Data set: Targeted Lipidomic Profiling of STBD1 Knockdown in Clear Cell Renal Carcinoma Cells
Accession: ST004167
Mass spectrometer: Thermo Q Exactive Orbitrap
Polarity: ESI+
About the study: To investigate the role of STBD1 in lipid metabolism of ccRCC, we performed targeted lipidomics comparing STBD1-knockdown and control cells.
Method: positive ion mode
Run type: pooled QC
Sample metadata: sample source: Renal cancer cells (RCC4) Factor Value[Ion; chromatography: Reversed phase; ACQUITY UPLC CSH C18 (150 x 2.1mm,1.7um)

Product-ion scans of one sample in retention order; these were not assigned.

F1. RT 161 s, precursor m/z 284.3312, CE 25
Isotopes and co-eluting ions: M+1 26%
284.3307; 100
164.9308; 3
184.8244; 2
229.7419; 2
191.9922; 2

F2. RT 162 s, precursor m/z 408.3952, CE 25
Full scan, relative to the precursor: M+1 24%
408.3953; 100
139.0868; 69
391.3680; 65
390.3834; 41
257.0387; 10
394.7487; 9
186.8673; 8
75.0717; 7

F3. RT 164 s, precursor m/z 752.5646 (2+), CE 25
117.0912; 100
97.4823; 69
175.1327; 60
115.0757; 50
87.0446; 44
1327.6018; 38
978.0694; 37
291.2190; 35
86.1929; 32
263.2541; 31
518.7153; 30
462.6208; 28
220.1884; 27
133.3429; 26

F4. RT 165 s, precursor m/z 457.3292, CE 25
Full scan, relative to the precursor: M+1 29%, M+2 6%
457.3289; 100
212.2375; 3
311.2922; 2
120.9999; 1
224.7667; 1
202.0627; 1
90.0648; 1
268.2875; 1
334.1502; 1
83.9485; 1
189.1061; 1

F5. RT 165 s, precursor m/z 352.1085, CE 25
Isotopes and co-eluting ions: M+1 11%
102.1283; 100
97.4825; 19
208.3486; 9
97.4432; 9

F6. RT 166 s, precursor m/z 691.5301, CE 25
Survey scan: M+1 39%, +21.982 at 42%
691.5300; 100
379.2622; 3
453.3025; 2
172.8871; 1
172.8703; 1
184.0740; 1

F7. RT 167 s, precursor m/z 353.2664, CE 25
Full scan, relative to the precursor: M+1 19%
353.2666; 100
97.4808; 19
330.9200; 11
345.4950; 10
86.5750; 9
78.7809; 9

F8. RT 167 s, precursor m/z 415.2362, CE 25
119.0859; 100
313.2050; 22
331.2165; 9
295.1952; 4
415.2373; 3
369.2329; 3

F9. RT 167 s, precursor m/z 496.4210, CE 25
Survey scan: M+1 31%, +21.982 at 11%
89.0603; 100
104.1073; 69
133.0863; 50
184.0741; 43
283.1753; 40
233.8330; 35
399.2411; 33
177.1127; 33

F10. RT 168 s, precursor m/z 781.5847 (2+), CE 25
117.0914; 100
175.1327; 65
115.0756; 59
157.1225; 44
87.0447; 43
233.1748; 42
99.0808; 30
108.0863; 27
137.1062; 20
291.2183; 20
97.4811; 17
101.0968; 16
1203.5405; 12
262.1970; 11

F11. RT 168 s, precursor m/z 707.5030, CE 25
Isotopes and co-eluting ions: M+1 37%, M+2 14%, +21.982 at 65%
707.5043; 100
97.4828; 51
451.4798; 26
316.3033; 23
115.4718; 23
169.5213; 21
84.6417; 21
94.5027; 20

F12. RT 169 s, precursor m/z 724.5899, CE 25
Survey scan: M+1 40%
724.5894; 100
97.4805; 15
80.5098; 6
609.6789; 4
331.9678; 4
157.6936; 4
75.7630; 3
127.6565; 3
354.5634; 3

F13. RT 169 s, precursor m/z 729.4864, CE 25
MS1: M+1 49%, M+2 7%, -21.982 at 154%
729.4842; 100
81.0538; 6
184.0737; 4
443.0619; 3
213.9285; 3

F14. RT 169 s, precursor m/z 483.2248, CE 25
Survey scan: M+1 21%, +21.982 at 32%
437.2215; 100
89.0606; 81
283.8168; 70
114.0915; 67
263.7201; 64
104.1075; 63
183.8822; 63

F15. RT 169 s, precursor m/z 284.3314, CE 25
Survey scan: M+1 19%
284.3307; 100
164.9301; 20
90.0383; 6
88.0563; 6
251.1996; 6

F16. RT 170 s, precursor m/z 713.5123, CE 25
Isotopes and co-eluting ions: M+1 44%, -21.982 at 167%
713.5119; 100
301.2117; 5
435.2887; 4
401.2466; 2
292.1548; 1
310.1659; 1
475.2818; 1
274.1443; 1

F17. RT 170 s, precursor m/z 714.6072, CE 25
301.2117; 100
436.2946; 77
184.0732; 59
302.2156; 43
476.2907; 39
399.2554; 28

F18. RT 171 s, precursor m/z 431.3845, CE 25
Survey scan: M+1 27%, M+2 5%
95.0862; 100
228.1958; 96
97.1020; 81
81.0706; 81
147.1167; 59
131.0855; 51
241.2166; 50
165.8506; 49
378.7930; 47

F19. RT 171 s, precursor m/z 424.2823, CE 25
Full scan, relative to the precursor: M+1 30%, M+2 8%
96.9929; 100
237.1503; 46
201.8557; 43
302.2673; 38
274.7267; 38
280.9253; 38

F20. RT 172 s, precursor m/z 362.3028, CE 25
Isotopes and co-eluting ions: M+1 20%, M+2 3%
362.3029; 100
294.8800; 1
198.0425; 1
133.9523; 1
119.0895; 1

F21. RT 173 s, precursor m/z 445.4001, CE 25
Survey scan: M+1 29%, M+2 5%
287.7648; 100
137.1226; 95
137.0362; 83
135.9237; 80

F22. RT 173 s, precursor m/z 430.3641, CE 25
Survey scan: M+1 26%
356.7783; 100
226.9496; 97
88.0008; 79

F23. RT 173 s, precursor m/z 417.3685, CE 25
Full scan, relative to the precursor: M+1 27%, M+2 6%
97.4843; 100
119.0857; 60
97.4788; 58
81.0707; 50
209.1795; 47
212.5711; 45
217.5632; 43
92.3023; 42

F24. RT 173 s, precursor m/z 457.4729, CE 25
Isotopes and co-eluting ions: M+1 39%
256.2635; 100
228.2322; 98
457.4721; 33
212.2378; 11
380.0846; 3

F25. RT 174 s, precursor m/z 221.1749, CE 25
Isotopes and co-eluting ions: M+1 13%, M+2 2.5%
90.9773; 100
81.0192; 91
94.0269; 82
108.0424; 16
136.0736; 12
192.1359; 11
121.1007; 9
85.0393; 9
150.0892; 9

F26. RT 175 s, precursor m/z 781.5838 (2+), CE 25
117.0914; 100
175.1332; 76
115.0758; 51
233.1742; 50
97.4829; 33
157.1226; 30
108.0861; 26
87.0448; 23
99.0809; 22
291.2181; 21
101.0967; 20
836.7776; 14
183.4732; 12
1129.7793; 12

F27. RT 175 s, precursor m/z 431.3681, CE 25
81.0704; 100
95.0858; 94
228.1954; 60
173.1324; 51
123.1177; 44
121.1022; 44
107.0859; 43
93.0698; 33
129.1662; 32
163.1481; 31
191.1446; 31
147.1171; 30
175.1488; 29

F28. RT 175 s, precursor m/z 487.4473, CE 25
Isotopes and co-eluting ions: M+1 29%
102.1280; 100
469.3889; 17
282.0431; 16

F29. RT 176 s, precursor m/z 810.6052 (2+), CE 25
117.0914; 100
175.1330; 73
115.0756; 51
233.1748; 38
87.0448; 36
97.4820; 35
157.1225; 30
108.0859; 25
99.0810; 25
291.2169; 17
101.0966; 13
204.1539; 11
349.2562; 10
1030.1805; 10

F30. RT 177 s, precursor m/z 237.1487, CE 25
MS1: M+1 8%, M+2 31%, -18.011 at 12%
78.0601; 100

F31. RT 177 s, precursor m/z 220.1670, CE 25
220.1694; 100
90.9773; 62
77.0516; 17

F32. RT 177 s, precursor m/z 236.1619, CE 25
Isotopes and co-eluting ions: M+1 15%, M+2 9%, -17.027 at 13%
236.1626; 100
97.4801; 10
84.2180; 9
193.4792; 8

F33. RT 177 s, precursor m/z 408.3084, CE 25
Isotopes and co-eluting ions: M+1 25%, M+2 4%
81.0192; 100
250.1779; 86
94.0269; 35
266.1732; 25
221.1746; 24
164.1048; 13
206.1516; 13
150.0888; 11
178.1204; 10
192.1362; 9
108.0422; 9
236.1619; 7
248.1626; 7
136.0741; 6

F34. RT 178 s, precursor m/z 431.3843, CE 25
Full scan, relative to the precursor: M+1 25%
81.0703; 100
97.4846; 84
195.9165; 58
123.7909; 45
97.4795; 44
108.3206; 35

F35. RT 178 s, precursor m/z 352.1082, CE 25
102.1283; 100
308.0625; 12
142.1586; 10
330.8222; 9

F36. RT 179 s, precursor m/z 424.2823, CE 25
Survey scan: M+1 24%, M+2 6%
96.9931; 100
237.1501; 49
100.0204; 39
293.7521; 38
220.9346; 32
258.9735; 31
109.0375; 30

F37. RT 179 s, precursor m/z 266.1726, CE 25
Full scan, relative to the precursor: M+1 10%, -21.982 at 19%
266.1726; 100
181.2014; 4

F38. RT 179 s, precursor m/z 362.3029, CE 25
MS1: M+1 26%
362.3025; 100
294.8806; 6
179.2041; 5
337.8235; 5
244.2125; 5
80.1130; 4

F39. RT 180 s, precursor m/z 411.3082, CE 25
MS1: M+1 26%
411.3082; 100
93.9478; 3
80.9113; 3
362.7765; 3

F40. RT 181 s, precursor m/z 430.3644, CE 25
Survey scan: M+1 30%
97.4826; 100
133.5609; 30
147.8485; 30
80.4826; 28
84.8959; 27

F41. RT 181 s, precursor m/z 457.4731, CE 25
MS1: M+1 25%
228.2321; 100
256.2634; 92
457.4735; 40
284.2951; 24
200.2010; 20
110.1041; 14
190.0511; 13

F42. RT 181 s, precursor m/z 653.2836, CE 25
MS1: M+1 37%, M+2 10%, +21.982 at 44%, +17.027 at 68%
597.2207; 100
541.1584; 78
653.2843; 58
329.0971; 32
409.0619; 20
99.0271; 19
485.0951; 13
597.1314; 10
573.3373; 9
590.2449; 9
502.1116; 8
450.8720; 8
399.3026; 8

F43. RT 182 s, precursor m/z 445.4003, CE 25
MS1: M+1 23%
97.4831; 100
193.5054; 48
203.2592; 45
100.4300; 40
158.2611; 38

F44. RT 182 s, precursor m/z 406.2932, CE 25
360.3235; 100
266.1722; 30
248.1628; 12
145.8955; 10
359.7793; 9
331.1754; 9

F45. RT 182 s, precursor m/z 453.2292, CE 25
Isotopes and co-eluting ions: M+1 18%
102.1283; 100
316.8714; 6
228.7830; 4
361.3213; 4
114.9762; 3
181.0726; 3

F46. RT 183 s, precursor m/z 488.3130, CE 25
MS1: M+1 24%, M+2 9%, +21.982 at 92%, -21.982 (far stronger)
445.2690; 100
176.9926; 23
488.3122; 17
453.8561; 11
131.1170; 8
110.8544; 8
139.9737; 7

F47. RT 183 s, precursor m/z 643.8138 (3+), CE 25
97.4837; 100
117.0915; 75
89.0604; 55
175.1331; 48
133.0867; 42
97.4779; 40
1192.4539; 39
1246.9357; 38
223.5458; 37
217.5046; 36
151.5563; 34
87.0450; 33

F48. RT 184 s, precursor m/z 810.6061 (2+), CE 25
117.0915; 100
175.1331; 75
115.0758; 55
233.1749; 39
87.0447; 29
108.0863; 28
227.2005; 22
157.1227; 21
99.0810; 21
101.0967; 18
97.4814; 17
166.1276; 13
291.2156; 12
89.0605; 11

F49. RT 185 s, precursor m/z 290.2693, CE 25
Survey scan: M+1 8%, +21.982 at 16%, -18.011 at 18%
290.2678; 100
242.2480; 19
90.9775; 8

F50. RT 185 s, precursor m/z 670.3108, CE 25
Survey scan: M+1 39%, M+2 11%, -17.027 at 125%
597.2181; 100
653.2746; 84
541.1532; 65
625.5866; 39
110.9366; 35
248.2595; 35
384.0401; 35
86.9412; 30

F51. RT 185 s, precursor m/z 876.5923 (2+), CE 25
227.2006; 100
89.0602; 24
133.0859; 19
228.2049; 15
97.4858; 12
97.4792; 12
553.9249; 8
741.5648; 7
413.5635; 7

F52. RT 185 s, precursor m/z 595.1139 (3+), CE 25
580.6111; 100
580.5224; 90
892.2770; 78
1587.6907; 73
1736.1792; 64
97.5136; 61
97.4798; 61
78.0326; 60
536.5876; 58
81.9988; 54

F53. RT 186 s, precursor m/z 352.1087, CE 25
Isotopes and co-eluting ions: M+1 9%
102.1283; 100
342.3756; 11
146.9128; 11

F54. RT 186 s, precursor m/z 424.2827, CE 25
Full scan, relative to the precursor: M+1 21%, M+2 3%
96.9929; 100
237.1488; 51
239.1497; 48
90.9774; 38
89.0604; 32
124.9789; 28
108.0291; 27

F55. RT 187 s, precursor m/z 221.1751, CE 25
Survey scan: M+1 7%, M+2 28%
90.9773; 100
94.0269; 44
81.0193; 40
150.0900; 12
203.1802; 10
81.0705; 9
108.0425; 9
178.1203; 9
143.9980; 7

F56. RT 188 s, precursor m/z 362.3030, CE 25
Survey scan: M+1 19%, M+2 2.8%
362.3030; 100
252.8508; 2
281.0131; 2
309.1401; 2

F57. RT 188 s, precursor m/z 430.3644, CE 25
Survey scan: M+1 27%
297.2805; 100
174.1481; 91
350.1517; 78

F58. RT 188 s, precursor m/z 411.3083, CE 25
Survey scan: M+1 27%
411.3082; 100
97.4807; 7
97.4858; 5
336.3235; 5
122.3999; 4
82.2555; 4
152.3515; 4

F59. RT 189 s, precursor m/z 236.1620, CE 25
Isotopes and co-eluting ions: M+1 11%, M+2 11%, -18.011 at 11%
236.1624; 100
97.4837; 5

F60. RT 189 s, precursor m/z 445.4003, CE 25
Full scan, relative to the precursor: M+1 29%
97.4835; 100
382.7963; 40
167.0562; 35
79.2383; 33
317.9041; 32
